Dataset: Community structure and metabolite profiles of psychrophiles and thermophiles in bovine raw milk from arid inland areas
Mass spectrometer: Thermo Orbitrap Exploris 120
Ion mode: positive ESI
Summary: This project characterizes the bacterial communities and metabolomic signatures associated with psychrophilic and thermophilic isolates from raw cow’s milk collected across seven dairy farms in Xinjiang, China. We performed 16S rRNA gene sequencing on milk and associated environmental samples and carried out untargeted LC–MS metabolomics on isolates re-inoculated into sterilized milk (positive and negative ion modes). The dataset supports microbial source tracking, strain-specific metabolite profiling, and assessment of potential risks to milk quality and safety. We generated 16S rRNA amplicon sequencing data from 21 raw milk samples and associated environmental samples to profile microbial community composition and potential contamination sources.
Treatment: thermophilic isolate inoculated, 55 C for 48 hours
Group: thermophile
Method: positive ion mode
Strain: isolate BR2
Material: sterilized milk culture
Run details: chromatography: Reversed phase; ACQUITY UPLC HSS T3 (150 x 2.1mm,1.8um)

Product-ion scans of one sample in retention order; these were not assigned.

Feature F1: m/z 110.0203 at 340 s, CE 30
mz_array = { 42.0340,77.9989,86.0066,87.0042,88.0044,96.0095,97.0098,99.0136,100.0114,110.0203 };
intensity_array = { 26.95,36.01,3.25,100.00,28.83,3.65,6.95,3.95,5.92,26.54 };

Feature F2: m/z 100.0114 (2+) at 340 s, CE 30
mz_array = { 59.0606,60.0445,74.0566,78.8641,83.0856,93.6633,94.4230,109.8157 };
intensity_array = { 100.00,6.09,4.89,5.10,4.25,4.48,4.10,5.01 };

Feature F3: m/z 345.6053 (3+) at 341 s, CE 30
mz_array = { 123.1173,143.0946,180.2386,193.1402,202.1084,311.2979,324.2169,325.3735,326.2679,368.3540 };
intensity_array = { 94.63,50.98,29.71,30.13,72.75,42.33,38.53,31.01,39.53,100.00 };

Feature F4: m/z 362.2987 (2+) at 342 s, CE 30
mz_array = { 81.0701,84.0810,102.0916,103.0949,123.1171,124.1204,128.1073,283.2640,284.2673,299.3139,302.1971,303.1997,340.3221,341.3253,362.2992,366.3378,424.3092,441.3332,540.4266,541.4318 };
intensity_array = { 12.68,5.25,100.00,4.26,47.66,4.09,4.83,44.07,8.16,5.33,38.26,7.12,77.73,16.00,5.48,4.04,4.90,8.15,17.57,5.80 };

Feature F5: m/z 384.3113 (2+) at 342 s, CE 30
mz_array = { 81.0699,102.0917,123.1174,133.9570,146.1176,184.0742,264.2700,283.2638,340.3206,341.3219,346.2247,347.2307,373.2320,419.3436 };
intensity_array = { 31.42,42.65,82.96,18.88,99.17,54.98,35.84,77.59,100.00,18.96,48.34,25.32,16.89,15.77 };

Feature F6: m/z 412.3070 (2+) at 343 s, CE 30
mz_array = { 95.0863,96.8924,98.6766,121.5103,123.1170,140.1443,184.1328,202.1077,283.2639,312.2554,312.7573,324.2194,340.3217,341.2438,341.3257,641.5074 };
intensity_array = { 17.69,14.58,13.99,13.66,66.50,13.28,24.62,100.00,66.41,60.25,23.74,21.33,98.68,21.09,16.61,14.79 };

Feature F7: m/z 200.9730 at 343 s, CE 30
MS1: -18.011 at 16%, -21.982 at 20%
mz_array = { 45.9545,130.1590,151.9496 };
intensity_array = { 66.70,100.00,59.38 };

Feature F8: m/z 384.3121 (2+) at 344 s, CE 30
mz_array = { 81.0704,95.0854,123.1174,146.1177,174.6740,184.0745,264.2716,283.2643,340.3230,341.3237,346.2246,347.2301 };
intensity_array = { 24.23,19.09,80.62,100.00,16.24,43.07,46.02,59.86,86.43,24.72,58.54,18.01 };

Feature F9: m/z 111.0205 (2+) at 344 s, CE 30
mz_array = { 77.9989,78.9992,79.4981,87.0043,87.5056,88.0045,88.5034,89.0018,89.5069,90.5072,91.0061,97.0098,98.5123,99.5125,100.0114,100.5101,108.5180,111.0205,113.9640,115.9643,116.9623,131.9745 };
intensity_array = { 20.95,4.99,34.45,46.68,4.59,43.41,100.00,10.21,20.63,11.32,36.79,11.06,25.49,48.95,71.88,11.06,4.29,25.63,12.90,5.87,7.81,5.58 };

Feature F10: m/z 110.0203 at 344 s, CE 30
mz_array = { 42.0340,77.9990,78.9990,87.0042,88.0045,96.0096,97.0098,99.0138,100.0114,110.0203 };
intensity_array = { 30.00,39.38,3.16,100.00,37.08,4.18,7.79,3.47,7.01,27.81 };

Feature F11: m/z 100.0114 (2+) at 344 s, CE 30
mz_array = { 59.0606,60.0446,83.0860 };
intensity_array = { 100.00,10.58,3.62 };

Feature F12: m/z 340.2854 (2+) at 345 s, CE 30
mz_array = { 81.0701,84.0810,88.7994,95.0860,97.1015,102.0917,123.1173,140.1441,212.1650,240.5903,258.1709,259.1760,283.2642,284.2678,380.2797,397.3066 };
intensity_array = { 26.32,14.09,8.07,11.76,13.78,18.90,70.26,26.64,15.83,8.90,100.00,15.32,75.63,19.30,17.43,20.35 };

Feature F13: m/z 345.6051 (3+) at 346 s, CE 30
mz_array = { 118.7775,123.1174,127.7363,140.1442,184.1337,193.1393,202.1081,216.1966,260.2275,264.3227,266.2980,285.3176,302.1987,311.2947,324.2185,326.2704,368.3528,369.3547,386.3525,750.6256 };
intensity_array = { 8.84,100.00,8.36,8.21,10.64,43.33,73.97,12.27,8.97,8.05,8.72,8.68,32.37,45.83,18.44,25.49,87.40,13.12,8.78,9.64 };

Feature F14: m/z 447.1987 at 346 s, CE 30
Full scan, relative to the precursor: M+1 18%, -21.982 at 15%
mz_array = { 112.0196,196.0637,252.0499,264.0876,324.0737 };
intensity_array = { 56.20,63.57,65.09,87.79,100.00 };

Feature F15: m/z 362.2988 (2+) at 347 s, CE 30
mz_array = { 81.0703,102.0917,123.1171,283.2644,284.2711,292.2812,302.1973,340.3223,341.3245,445.7557,540.4297 };
intensity_array = { 15.05,100.00,52.73,38.09,15.31,8.29,28.93,67.87,19.56,8.47,16.03 };

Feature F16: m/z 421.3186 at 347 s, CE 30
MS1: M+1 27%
mz_array = { 376.2605,377.2636 };
intensity_array = { 100.00,16.22 };

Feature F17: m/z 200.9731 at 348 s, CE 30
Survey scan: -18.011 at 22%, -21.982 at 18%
mz_array = { 49.3087,57.0706,57.5459,154.0418 };
intensity_array = { 62.76,67.84,72.12,100.00 };

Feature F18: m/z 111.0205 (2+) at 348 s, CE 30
mz_array = { 77.9990,78.9992,79.4981,87.0043,87.5057,88.0045,88.5034,89.0018,89.5070,90.5072,91.0061,97.0098,98.5123,99.5125,100.0115,100.5103,111.0206,113.9639,115.9646,116.9624,131.9746,133.9751 };
intensity_array = { 15.95,3.49,32.35,38.31,3.66,39.21,100.00,9.28,16.80,9.33,29.93,8.91,21.17,40.70,62.99,11.57,21.26,10.80,4.47,6.53,4.57,3.75 };

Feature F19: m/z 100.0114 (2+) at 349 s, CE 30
mz_array = { 55.0544,59.0606,60.0444,72.0449,83.0858 };
intensity_array = { 3.13,100.00,9.87,3.44,4.39 };

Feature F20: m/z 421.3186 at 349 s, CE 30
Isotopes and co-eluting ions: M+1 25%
mz_array = { 376.2607,377.2639,378.2662 };
intensity_array = { 10.54,100.00,32.74 };

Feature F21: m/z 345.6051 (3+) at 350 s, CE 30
mz_array = { 121.8411,123.1168,164.6111,193.1402,202.1089,302.1976,311.2957,359.4802,368.3557,369.3573,568.4578 };
intensity_array = { 15.88,100.00,20.79,34.55,55.27,39.89,62.79,16.75,93.99,21.26,21.47 };

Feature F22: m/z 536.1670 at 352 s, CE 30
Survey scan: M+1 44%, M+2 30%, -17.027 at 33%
mz_array = { 73.0471,81.0179,91.0577,149.0457,167.0558,190.0724,221.0850,225.0431,239.0973,268.0237,281.0539,299.0623,300.0653,344.9782,359.0292,415.0381 };
intensity_array = { 13.11,4.23,12.30,24.51,29.17,6.56,4.79,4.86,6.02,4.22,18.77,100.00,17.60,27.59,16.08,12.78 };

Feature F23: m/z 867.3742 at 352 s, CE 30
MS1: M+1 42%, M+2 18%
mz_array = { 184.0743,221.0465,437.1949,453.1688 };
intensity_array = { 92.68,12.94,22.62,100.00 };

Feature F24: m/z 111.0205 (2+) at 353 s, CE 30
mz_array = { 77.9989,78.9992,79.4981,87.0042,88.0045,88.5034,89.0017,89.5069,90.5071,91.0061,97.0098,98.5123,99.5125,100.0114,100.5101,108.5180,111.0206,113.9639,115.9643,116.9624,131.9749,133.9752 };
intensity_array = { 14.67,4.27,28.61,34.64,39.62,100.00,8.04,14.15,9.00,32.57,9.47,19.23,46.83,68.36,10.37,4.21,24.51,9.44,5.33,6.95,3.94,3.83 };

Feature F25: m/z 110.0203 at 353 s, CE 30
mz_array = { 42.0340,68.9936,77.9990,78.9990,86.0067,87.0043,88.0045,91.0059,96.0095,97.0098,98.0140,99.0139,100.0115,110.0204 };
intensity_array = { 29.10,3.43,33.37,3.21,3.04,100.00,36.87,3.09,4.32,11.52,4.99,4.20,8.80,27.61 };

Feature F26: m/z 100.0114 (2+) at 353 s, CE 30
mz_array = { 59.0606,60.0447 };
intensity_array = { 100.00,12.08 };

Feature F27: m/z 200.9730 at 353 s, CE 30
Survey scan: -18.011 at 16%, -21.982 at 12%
mz_array = { 59.7294,65.9171,68.1035,101.2788,102.0909,173.0968 };
intensity_array = { 90.82,96.63,80.42,90.62,95.12,100.00 };

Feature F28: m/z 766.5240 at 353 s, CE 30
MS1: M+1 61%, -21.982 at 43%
mz_array = { 84.9322,180.1629,340.3237,429.2511,437.1946,437.2667,438.1987,766.5166 };
intensity_array = { 4.81,5.05,7.20,6.73,100.00,8.24,12.50,8.51 };

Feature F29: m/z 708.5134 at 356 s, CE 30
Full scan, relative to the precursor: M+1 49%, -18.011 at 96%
mz_array = { 439.2050,440.2049,495.2672,495.3600,496.2708,551.3304,552.3316,607.3934,608.3942 };
intensity_array = { 16.94,3.32,100.00,4.02,19.46,63.92,11.77,17.91,3.51 };

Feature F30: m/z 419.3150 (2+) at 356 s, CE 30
mz_array = { 95.2948,123.1176,132.0252,184.1350,202.1082,216.1235,273.7400,283.2653,312.2539,340.3228,341.3305,344.3124,356.3554,416.2267 };
intensity_array = { 12.22,47.17,12.27,18.80,23.55,70.85,11.35,74.85,33.11,100.00,20.39,13.20,13.48,12.90 };

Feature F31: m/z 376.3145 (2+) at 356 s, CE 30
mz_array = { 81.0703,85.0652,102.0918,123.1177,140.1444,145.0502,162.0774,184.1340,184.6352,202.1083,297.7430,302.1963,311.2956,312.3003,324.2191,326.2701,326.7726,341.2458,368.3541,369.3572,376.3131,611.5004 };
intensity_array = { 14.65,22.27,12.08,37.11,13.12,10.50,11.58,21.25,10.69,71.48,9.69,22.22,70.95,10.31,15.75,57.13,32.50,14.78,100.00,31.64,10.59,27.44 };

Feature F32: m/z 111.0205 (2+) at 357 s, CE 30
mz_array = { 77.9990,79.4981,87.0043,87.5057,88.0045,88.5034,89.0017,89.5070,90.5071,91.0061,97.0098,98.5123,99.5126,100.0115,100.5101,108.5182,111.0206,113.9641,115.9644,116.9624,134.9727,138.9810 };
intensity_array = { 12.74,31.84,32.74,3.78,42.68,100.00,8.85,16.75,9.70,33.47,8.65,21.55,47.05,77.20,13.73,3.58,27.61,9.72,4.36,8.17,3.86,4.09 };

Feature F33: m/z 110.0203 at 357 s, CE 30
mz_array = { 42.0340,77.9990,78.9992,86.0065,87.0043,88.0045,89.0089,90.0085,91.0061,96.0097,97.0097,98.0138,99.0136,100.0114,110.0203 };
intensity_array = { 33.96,44.41,4.61,4.38,100.00,43.87,3.21,3.54,4.75,3.95,10.03,6.27,4.62,9.25,33.64 };

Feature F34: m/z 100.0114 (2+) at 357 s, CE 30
mz_array = { 59.0606,60.0446 };
intensity_array = { 100.00,10.63 };

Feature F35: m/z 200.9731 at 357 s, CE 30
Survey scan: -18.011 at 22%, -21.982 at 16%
mz_array = { 51.7452,91.4221 };
intensity_array = { 98.83,100.00 };

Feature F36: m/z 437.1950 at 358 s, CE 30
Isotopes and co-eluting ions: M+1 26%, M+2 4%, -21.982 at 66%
mz_array = { 303.1212,437.1947 };
intensity_array = { 5.71,100.00 };

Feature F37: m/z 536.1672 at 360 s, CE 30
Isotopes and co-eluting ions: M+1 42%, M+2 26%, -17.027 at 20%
mz_array = { 73.0472,91.0576,149.0453,167.0561,190.0725,220.2046,221.0857,223.0646,225.0429,239.0970,281.0524,282.0540,299.0203,299.0630,300.0635,322.0774,344.9775,345.9780,359.0301,367.9930,415.0377,416.0395 };
intensity_array = { 8.07,12.05,27.78,25.98,4.99,3.46,3.87,6.71,6.57,8.58,24.00,3.85,5.13,100.00,19.25,4.00,18.40,3.37,12.56,4.99,16.86,4.19 };

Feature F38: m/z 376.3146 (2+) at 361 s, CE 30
mz_array = { 81.0701,84.0811,84.7907,102.0917,121.0227,123.1171,202.1099,302.1983,303.2005,311.2963,312.2987,326.2693,339.2479,368.3534,369.3582,441.3345,568.4601,569.4584 };
intensity_array = { 18.13,5.26,3.98,94.87,4.89,40.36,7.60,44.65,7.02,51.76,10.50,5.73,5.31,100.00,21.96,4.93,17.69,6.03 };

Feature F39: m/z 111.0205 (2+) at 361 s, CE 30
mz_array = { 77.9990,79.4981,87.0043,88.0045,88.5034,89.0019,89.5070,90.5071,91.0061,97.0099,98.5123,99.5126,100.0115,100.5101,108.5181,111.0206,113.9640,115.9644,116.9622,131.9747,138.9807,157.9888 };
intensity_array = { 14.39,29.69,34.69,40.84,100.00,10.95,17.79,9.20,36.99,9.66,21.63,49.41,75.88,14.26,4.80,28.54,9.99,5.47,6.81,3.97,4.40,3.96 };

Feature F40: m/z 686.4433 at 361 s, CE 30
mz_array = { 73.0471,91.0576,109.1017,133.0887,167.0566,187.1126,188.1156,225.0435,264.2700,269.1913,270.1945,282.2818,283.2859,285.0113,286.0089,299.0621,359.0299,360.0295,361.0278,371.7046,420.9986,686.4417 };
intensity_array = { 3.61,2.18,0.98,1.27,1.48,19.93,5.01,1.69,1.02,3.60,1.35,1.24,1.09,1.60,1.01,1.42,2.65,2.16,5.70,1.00,1.08,100.00 };

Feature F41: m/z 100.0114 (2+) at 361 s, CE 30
mz_array = { 59.0606,60.0446,83.0861 };
intensity_array = { 100.00,10.52,3.59 };

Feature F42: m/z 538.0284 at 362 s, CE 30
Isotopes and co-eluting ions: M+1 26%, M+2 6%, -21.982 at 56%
mz_array = { 149.0451,167.0560,250.9608,282.2802,299.0628,300.0637,301.0604,385.9933,386.9963 };
intensity_array = { 3.68,5.35,3.96,8.58,10.95,10.43,6.92,100.00,13.48 };

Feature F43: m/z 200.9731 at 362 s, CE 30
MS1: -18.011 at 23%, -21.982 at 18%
mz_array = { 51.8232,99.0817,163.4649,173.3586 };
intensity_array = { 97.31,100.00,92.63,98.00 };

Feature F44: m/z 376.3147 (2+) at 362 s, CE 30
mz_array = { 81.0702,84.0812,95.0859,102.0916,103.0954,123.1172,124.1206,128.1079,302.1970,303.2000,311.2957,312.2985,368.3535,369.3573,370.3608,424.3059,441.3336,568.4606,569.4613 };
intensity_array = { 14.83,6.98,3.62,100.00,5.97,48.66,6.59,3.76,32.54,8.91,41.55,12.61,67.63,25.76,3.90,3.88,7.13,10.95,8.80 };

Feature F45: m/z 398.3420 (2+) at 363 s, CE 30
mz_array = { 86.0970,123.1173,135.1167,146.1181,147.1180,184.0740,185.0758,264.2696,265.2726,311.2983,346.2247,368.3546,510.2778,536.2797 };
intensity_array = { 8.61,7.60,5.15,8.38,3.64,100.00,3.63,58.54,10.52,4.05,5.56,9.65,3.08,3.01 };

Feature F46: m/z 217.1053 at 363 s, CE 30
mz_array = { 50.9219,147.0140,217.1052 };
intensity_array = { 6.35,7.58,100.00 };

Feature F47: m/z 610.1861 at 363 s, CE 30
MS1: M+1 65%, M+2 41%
mz_array = { 73.0470,91.0576,114.0737,149.0452,167.0562,190.0721,221.0852,239.0957,281.0518,285.0106,286.0103,299.0627,300.0627,303.0213,344.9781,355.0712,356.0719,367.9940,373.0822,400.9862,415.0388,418.9963 };
intensity_array = { 20.57,34.16,47.29,14.99,17.50,7.76,25.90,47.07,10.47,70.56,8.39,48.24,6.51,6.92,10.10,100.00,18.84,6.42,7.60,6.24,9.41,27.32 };

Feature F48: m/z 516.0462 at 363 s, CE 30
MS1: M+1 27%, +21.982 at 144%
mz_array = { 274.7964,334.0141,345.9988,352.0250,364.0106,365.0137,375.0398 };
intensity_array = { 6.04,17.74,9.34,5.04,100.00,11.30,6.46 };

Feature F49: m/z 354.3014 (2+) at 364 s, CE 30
mz_array = { 81.0701,84.0809,87.0444,95.0858,102.0918,103.0757,114.0740,123.1172,140.1437,212.1653,258.1708,259.1741,285.0097,308.9008,311.2957,312.3005,331.9180,368.3537,369.3576,380.2818,397.3073,568.4603 };
intensity_array = { 17.14,12.09,6.45,12.04,16.67,58.45,7.38,59.52,25.39,10.30,100.00,13.64,14.95,34.55,81.40,11.54,8.55,79.00,19.15,15.34,17.86,6.81 };

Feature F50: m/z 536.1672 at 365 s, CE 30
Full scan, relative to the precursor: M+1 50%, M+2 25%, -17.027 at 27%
mz_array = { 56.8965,73.0472,91.0579,114.0734,149.0453,167.0556,190.0723,221.0851,223.0651,225.0444,239.0960,281.0520,282.2821,299.0629,300.0633,326.9680,344.9783,345.9761,359.0299,367.9924,415.0388,416.0377 };
intensity_array = { 4.01,18.64,15.11,4.95,31.96,25.29,6.43,4.61,9.19,5.99,10.24,27.51,8.03,100.00,23.61,5.59,22.58,5.33,14.49,4.62,13.31,6.28 };

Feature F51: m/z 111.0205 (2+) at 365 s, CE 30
mz_array = { 77.9990,79.4981,87.0043,88.0045,88.5034,89.0017,89.5070,90.5072,91.0061,97.0098,98.5123,99.5126,100.0115,100.5101,108.5182,111.0206,113.9640,115.9643,116.9624,131.9747,138.9807,157.9892 };
intensity_array = { 14.44,26.76,36.47,42.02,100.00,9.15,20.47,10.26,39.70,9.16,24.35,52.59,77.69,14.18,3.78,36.50,9.67,4.52,6.41,4.17,4.14,3.71 };

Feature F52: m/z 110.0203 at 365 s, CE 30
mz_array = { 42.0340,68.9941,77.9990,78.9995,87.0043,88.0045,89.0085,91.0063,96.0097,97.0098,98.0138,99.0139,100.0115,110.0204 };
intensity_array = { 33.20,3.07,35.79,3.31,100.00,36.13,4.57,3.31,4.79,11.77,8.73,4.51,8.18,34.38 };

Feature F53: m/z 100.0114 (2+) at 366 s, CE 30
mz_array = { 59.0606,60.0447,95.6815 };
intensity_array = { 100.00,11.16,3.40 };

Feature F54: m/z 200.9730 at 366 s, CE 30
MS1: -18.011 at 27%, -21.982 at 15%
mz_array = { 136.9844 };
intensity_array = { 100.00 };

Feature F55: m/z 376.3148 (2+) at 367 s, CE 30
mz_array = { 81.0701,84.0809,97.6456,100.2141,102.0915,103.0953,115.7558,123.1169,124.1197,302.1954,303.2036,311.2961,312.2957,328.3206,368.3540,369.3591,560.8880,568.4664,569.4664,645.4495 };
intensity_array = { 8.85,9.88,9.76,7.70,100.00,11.21,7.28,59.77,9.52,45.04,8.65,50.20,9.94,9.97,84.62,24.02,8.17,21.11,12.77,9.15 };

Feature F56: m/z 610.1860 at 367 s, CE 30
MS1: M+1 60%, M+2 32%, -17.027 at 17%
mz_array = { 73.0471,89.0600,91.0576,114.0740,149.0456,167.0560,221.0849,225.0439,239.0956,240.0953,281.0521,285.0107,286.0116,299.0622,344.9750,355.0713,356.0723,400.9874,415.0385,418.9960,419.9989,497.2751 };
intensity_array = { 54.98,6.07,31.67,22.33,17.19,13.60,19.65,6.85,44.29,6.37,14.53,79.74,11.08,45.70,9.72,100.00,17.74,13.84,8.78,15.05,5.91,8.39 };

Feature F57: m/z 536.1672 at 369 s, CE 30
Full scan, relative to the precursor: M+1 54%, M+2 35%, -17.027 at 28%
mz_array = { 73.0470,91.0577,114.0738,149.0452,167.0559,190.0729,221.0873,223.0647,239.0966,242.9233,281.0518,282.2797,299.0627,299.1045,300.0645,322.0797,344.9778,345.9755,359.0295,395.3099,415.0399,416.0403 };
intensity_array = { 10.46,10.92,3.53,26.15,27.12,6.45,5.45,5.53,8.45,3.54,24.49,7.86,100.00,6.30,17.30,5.52,26.44,4.45,11.55,3.21,14.42,4.84 };

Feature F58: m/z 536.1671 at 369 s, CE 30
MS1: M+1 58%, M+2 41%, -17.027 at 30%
mz_array = { 73.0472,91.0578,149.0454,167.0560,190.0723,221.0848,223.0631,239.0970,281.0517,281.2959,282.0555,282.2805,299.0625,300.0633,301.0611,322.0780,344.9785,345.9779,346.9768,359.0310,415.0400,416.0376 };
intensity_array = { 16.00,12.53,35.82,33.16,7.42,5.83,6.53,7.93,27.45,6.91,5.79,32.67,100.00,43.09,19.64,5.12,22.70,11.60,6.68,8.60,13.67,11.56 };

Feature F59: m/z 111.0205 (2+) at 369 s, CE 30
mz_array = { 69.0702,77.9989,78.9990,79.4981,87.0043,88.0045,88.5034,89.0020,89.5070,90.5071,91.0061,97.0098,98.5123,99.5125,100.0114,100.5101,111.0206,113.9640,115.9645,116.9625,131.9746,154.9907 };
intensity_array = { 9.16,18.16,5.08,28.52,49.66,46.56,100.00,12.50,28.08,13.68,37.55,10.47,33.37,58.35,82.18,15.09,41.53,14.20,5.58,8.07,6.22,5.06 };

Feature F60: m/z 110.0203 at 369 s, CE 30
mz_array = { 42.0340,69.0701,77.9990,86.0065,87.0043,88.0045,89.0084,90.0082,96.0098,97.0099,98.0137,99.0137,100.0116,110.0204 };
intensity_array = { 30.03,4.47,38.31,3.82,100.00,33.57,5.82,3.13,4.95,9.57,6.03,5.42,6.19,32.98 };
